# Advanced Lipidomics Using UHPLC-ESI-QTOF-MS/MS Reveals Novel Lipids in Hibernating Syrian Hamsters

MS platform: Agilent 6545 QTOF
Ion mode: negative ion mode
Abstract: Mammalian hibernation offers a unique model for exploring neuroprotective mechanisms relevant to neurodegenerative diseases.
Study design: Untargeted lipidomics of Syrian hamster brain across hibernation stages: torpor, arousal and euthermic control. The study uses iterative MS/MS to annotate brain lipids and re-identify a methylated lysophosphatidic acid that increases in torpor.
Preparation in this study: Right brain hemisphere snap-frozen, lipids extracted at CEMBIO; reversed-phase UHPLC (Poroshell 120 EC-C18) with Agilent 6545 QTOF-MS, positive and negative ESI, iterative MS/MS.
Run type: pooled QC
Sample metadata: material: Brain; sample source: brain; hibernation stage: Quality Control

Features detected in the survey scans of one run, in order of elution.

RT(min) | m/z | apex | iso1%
18.01 | 116.928 | 5.8e3 | -
18.01 | 187.014 | 1.6e3 | -
18.01 | 106.990 | 1.1e3 | -
18.01 | 186.018 | 1.0e3 | -
18.01 | 552.898 | 1.0e3 | -
18.01 | 370.951 | 8.8e2 | -
18.01 | 470.896 | 8.5e2 | -
18.01 | 210.961 | 7.7e2 | -
18.02 | 282.949 | 2.5e3 | -
18.02 | 446.960 | 1.5e3 | -
18.02 | 528.963 | 1.5e3 | -
18.02 | 610.967 | 1.2e3 | -
18.02 | 215.047 | 1.1e3 | -
18.03 | 178.842 | 2.4e3 | -
18.03 | 200.945 | 2.4e3 | -
18.03 | 176.843 | 1.2e3 | -
18.03 | 172.002 | 9.4e2 | -
18.03 | 131.010 | 8.1e2 | -
18.03 | 260.874 | 8.0e2 | -
18.04 | 151.996 | 5.2e3 | -
18.04 | 172.998 | 1.9e3 | -
18.04 | 364.952 | 1.6e3 | -
18.04 | 149.979 | 1.5e3 | -
18.04 | 222.790 | 1.1e3 | -
18.04 | 150.999 | 7.9e2 | -
18.05 | 228.938 | 2.6e3 | -
18.05 | 180.839 | 1.0e3 | -
18.05 | 224.789 | 8.7e2 | -
18.06 | 184.944 | 3.6e3 | -
18.07 | 244.911 | 1.1e3 | -
18.12 | 469.008 | 1.1e3 | -
18.55 | 170.969 | 7.9e2 | -
